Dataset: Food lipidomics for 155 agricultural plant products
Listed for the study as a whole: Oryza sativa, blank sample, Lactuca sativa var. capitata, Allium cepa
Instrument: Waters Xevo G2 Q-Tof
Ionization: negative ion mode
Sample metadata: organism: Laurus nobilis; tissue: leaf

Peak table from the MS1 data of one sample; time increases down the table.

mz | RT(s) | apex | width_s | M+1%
123.056 | 430 | 4.3e2 | 1 | -
694.461 | 430 | 2.7e2 | 3 | -
962.782 | 430 | 5.3e2 | 3 | -
1423.966 | 430 | 4.7e2 | 4 | -
144.881 | 430 | 5.8e2 | 8 | -
691.430 | 430 | 3.4e2 | 3 | -
320.726 | 430 | 2.0e2 | 2 | -
199.802 | 430 | 5.5e2 | 3 | -
221.839 | 431 | 3.5e2 | 3 | -
187.944 | 431 | 2.6e2 | 4 | -
598.534 | 431 | 5.8e2 | 2 | -
796.631 | 431 | 4.7e2 | 3 | -
695.628 | 431 | 2.6e2 | 2 | -
907.660 | 431 | 2.2e2 | 3 | -
134.895 | 431 | 2.0e2 | 5 | -
479.486 | 431 | 7.7e2 | 6 | -
121.041 | 431 | 3.5e2 | 3 | -
133.012 | 431 | 4.7e2 | 3 | -
961.772 | 431 | 2.6e2 | 3 | -
136.048 | 431 | 2.2e2 | 2 | -
674.495 | 432 | 3.5e2 | 2 | -
583.508 | 432 | 3.4e2 | 1 | -
324.714 | 432 | 2.3e2 | 2 | -
479.493 | 432 | 5.2e2 | 3 | 50
322.716 | 432 | 4.6e2 | 4 | -
1037.833 | 432 | 3.4e2 | 2 | -
195.813 | 432 | 7.9e2 | 4 | -
841.655 | 432 | 3.6e2 | 3 | -
842.676 | 432 | 3.2e2 | 3 | -
699.511 | 432 | 2.6e2 | 2 | -
962.770 | 432 | 2.4e2 | 5 | -
1037.817 | 433 | 4.3e2 | 2 | -
599.534 | 433 | 4.0e2 | 2 | -
807.662 | 433 | 3.9e2 | 4 | -
694.449 | 433 | 3.5e2 | 2 | -
1423.985 | 433 | 4.2e2 | 4 | 123
937.545 | 433 | 3.0e2 | 1 | -
697.490 | 433 | 3.7e2 | 2 | -
137.036 | 433 | 3.7e2 | 2 | -
221.843 | 433 | 3.1e2 | 4 | -
300.204 | 433 | 3.1e2 | 1 | -
937.531 | 434 | 2.6e2 | 3 | -
197.809 | 434 | 8.3e2 | 5 | -
1028.798 | 434 | 3.9e2 | 2 | -
182.838 | 434 | 3.1e2 | 1 | -
130.039 | 434 | 2.0e2 | 2 | -
1029.828 | 434 | 3.1e2 | 2 | -
101.933 | 434 | 2.5e2 | 2 | -
818.593 | 434 | 5.1e2 | 5 | -
142.043 | 434 | 2.0e2 | 2 | -
695.467 | 435 | 6.8e2 | 3 | -
693.442 | 435 | 6.5e2 | 2 | -
993.816 | 435 | 2.6e2 | 3 | -
1422.936 | 435 | 1.9e2 | 2 | -
1451.980 | 435 | 3.8e2 | 2 | -
673.484 | 435 | 6.8e2 | 6 | -
123.055 | 435 | 2.6e2 | 3 | -
598.533 | 435 | 1.9e2 | 2 | -
199.805 | 436 | 4.6e2 | 5 | -
1082.862 | 436 | 2.5e2 | 2 | -
947.794 | 436 | 2.4e2 | 2 | -
1450.979 | 436 | 3.1e2 | 3 | -
139.007 | 436 | 2.5e2 | 2 | -
1424.959 | 436 | 7.7e2 | 1 | -
613.549 | 436 | 2.6e2 | 2 | -
106.039 | 436 | 3.7e2 | 2 | -
583.511 | 436 | 3.1e2 | 2 | -
134.037 | 436 | 2.5e2 | 2 | -
672.469 | 437 | 6.6e2 | 3 | -
1082.838 | 437 | 5.4e2 | 2 | -
1056.840 | 437 | 3.4e2 | 2 | -
1019.864 | 437 | 2.3e2 | 3 | -
693.458 | 437 | 5.3e2 | 3 | -
756.456 | 437 | 4.5e2 | 2 | -
1083.869 | 438 | 2.4e2 | 2 | -
695.478 | 438 | 5.7e2 | 2 | -
111.010 | 438 | 3.3e2 | 2 | -
221.845 | 438 | 2.2e2 | 2 | -
320.718 | 438 | 7.6e2 | 4 | -
144.882 | 438 | 6.6e2 | 2 | -
142.884 | 438 | 4.3e2 | 2 | -
698.488 | 438 | 2.3e2 | 3 | -
1091.873 | 438 | 2.2e2 | 2 | -
430.634 | 438 | 4.6e2 | 2 | -
1056.819 | 439 | 4.8e2 | 7 | -
123.056 | 439 | 3.8e2 | 2 | -
121.037 | 439 | 3.0e2 | 3 | -
1058.838 | 439 | 2.2e2 | 1 | -
755.446 | 439 | 2.1e2 | 5 | -
299.202 | 439 | 7.0e2 | 5 | 33
219.848 | 439 | 6.2e2 | 3 | -
697.478 | 439 | 4.3e2 | 3 | -
635.594 | 439 | 3.8e2 | 3 | -
1068.856 | 439 | 2.2e2 | 1 | -
199.805 | 439 | 4.8e2 | 12 | -
182.834 | 439 | 3.9e2 | 2 | -
1082.844 | 439 | 6.7e2 | 1 | -
221.841 | 439 | 3.6e2 | 3 | -
322.715 | 440 | 6.3e2 | 3 | -
696.476 | 440 | 2.6e2 | 4 | -
937.537 | 440 | 2.6e2 | 5 | -
1399.967 | 440 | 2.5e2 | 3 | 77
748.615 | 440 | 2.4e2 | 2 | -
134.897 | 440 | 2.1e2 | 3 | -
130.040 | 440 | 2.0e2 | 7 | -
831.678 | 440 | 7.5e2 | 1 | -
1084.842 | 440 | 2.3e2 | 3 | -
1019.845 | 440 | 5.0e2 | 6 | -
1066.859 | 441 | 8.3e2 | 4 | 83
1055.822 | 441 | 6.5e2 | 7 | -
673.483 | 441 | 5.3e2 | 3 | -
587.465 | 441 | 5.2e2 | 2 | -
699.492 | 441 | 2.7e2 | 6 | -
508.526 | 441 | 4.3e2 | 4 | -
691.443 | 441 | 2.2e2 | 6 | -
508.515 | 441 | 5.5e2 | 3 | -
1020.863 | 441 | 2.8e2 | 4 | -
938.555 | 441 | 2.6e2 | 6 | -
121.044 | 441 | 2.5e2 | 2 | -
136.053 | 441 | 2.1e2 | 4 | -
672.466 | 442 | 6.4e2 | 3 | -
1083.844 | 442 | 2.6e2 | 3 | -
1092.877 | 443 | 3.3e2 | 5 | -
1067.871 | 443 | 2.8e2 | 4 | -
1399.948 | 443 | 2.1e2 | 4 | -
694.463 | 443 | 2.1e2 | 3 | -
191.019 | 443 | 6.6e2 | 3 | -
142.881 | 443 | 5.5e2 | 3 | -
159.976 | 443 | 5.5e2 | 5 | -
162.843 | 443 | 5.0e2 | 3 | -
107.023 | 444 | 5.3e2 | 3 | -
992.815 | 444 | 5.1e2 | 4 | -
479.479 | 444 | 3.2e2 | 2 | -
674.540 | 444 | 7.0e2 | 6 | 28
695.470 | 444 | 5.0e2 | 6 | -
937.548 | 445 | 4.6e2 | 3 | -
611.813 | 445 | 3.3e2 | 3 | -
611.770 | 445 | 5.9e2 | 2 | -
219.846 | 446 | 5.1e2 | 14 | -
947.789 | 446 | 4.5e2 | 4 | -
693.462 | 446 | 6.4e2 | 3 | -
111.009 | 446 | 6.0e2 | 6 | -
909.665 | 446 | 4.8e2 | 4 | 77
1005.802 | 447 | 7.7e2 | 6 | -
673.483 | 447 | 6.6e2 | 5 | -
697.475 | 447 | 5.4e2 | 3 | -
674.483 | 447 | 4.9e2 | 5 | -
221.843 | 447 | 3.0e2 | 4 | -
286.756 | 447 | 2.5e2 | 4 | -
911.580 | 447 | 2.1e2 | 4 | -
1005.786 | 448 | 2.9e2 | 5 | -
182.837 | 448 | 2.4e2 | 3 | -
1043.888 | 448 | 4.4e2 | 5 | -
696.477 | 448 | 2.5e2 | 5 | -
191.024 | 449 | 3.6e2 | 8 | -
1037.817 | 449 | 2.9e2 | 3 | -
430.631 | 449 | 2.2e2 | 7 | -
672.473 | 449 | 7.3e2 | 9 | -
695.461 | 450 | 6.9e2 | 7 | -
1028.802 | 450 | 2.7e2 | 4 | -
1027.779 | 450 | 4.8e2 | 2 | -
265.150 | 450 | 2.0e2 | 2 | -
1013.811 | 451 | 7.2e2 | 2 | -
1007.814 | 451 | 4.2e2 | 3 | -
937.543 | 451 | 4.4e2 | 2 | -
257.818 | 451 | 2.8e2 | 4 | -
127.053 | 451 | 2.7e2 | 2 | -
1045.856 | 451 | 2.6e2 | 5 | -
670.454 | 451 | 8.0e2 | 8 | -
697.494 | 451 | 3.4e2 | 2 | -
187.942 | 451 | 3.2e2 | 2 | -
324.712 | 451 | 1.9e2 | 3 | -
1025.784 | 451 | 5.9e2 | 2 | -
1038.812 | 451 | 3.1e2 | 4 | 71
197.809 | 452 | 7.3e2 | 7 | -
1012.798 | 452 | 6.5e2 | 3 | -
694.462 | 452 | 3.1e2 | 6 | -
134.034 | 452 | 2.5e2 | 3 | -
195.810 | 452 | 7.2e2 | 15 | -
106.040 | 452 | 4.8e2 | 1 | -
121.040 | 452 | 2.8e2 | 2 | -
299.202 | 452 | 8.1e2 | 9 | -
148.054 | 452 | 4.4e2 | 1 | -
695.473 | 453 | 7.7e2 | 4 | -
977.837 | 453 | 6.5e2 | 2 | -
320.720 | 453 | 4.5e2 | 2 | -
111.005 | 453 | 3.7e2 | 2 | -
1055.809 | 453 | 2.6e2 | 1 | -
937.532 | 454 | 5.3e2 | 2 | -
670.461 | 454 | 3.5e2 | 1 | -
106.039 | 454 | 2.5e2 | 4 | -
758.454 | 454 | 2.3e2 | 2 | -
613.550 | 454 | 3.2e2 | 2 | -
1019.844 | 454 | 3.1e2 | 2 | -
695.464 | 455 | 6.4e2 | 4 | -
992.828 | 455 | 5.3e2 | 3 | -
257.823 | 455 | 2.3e2 | 6 | -
134.037 | 455 | 2.9e2 | 2 | -
324.717 | 455 | 2.9e2 | 3 | -
191.017 | 455 | 2.8e2 | 2 | -
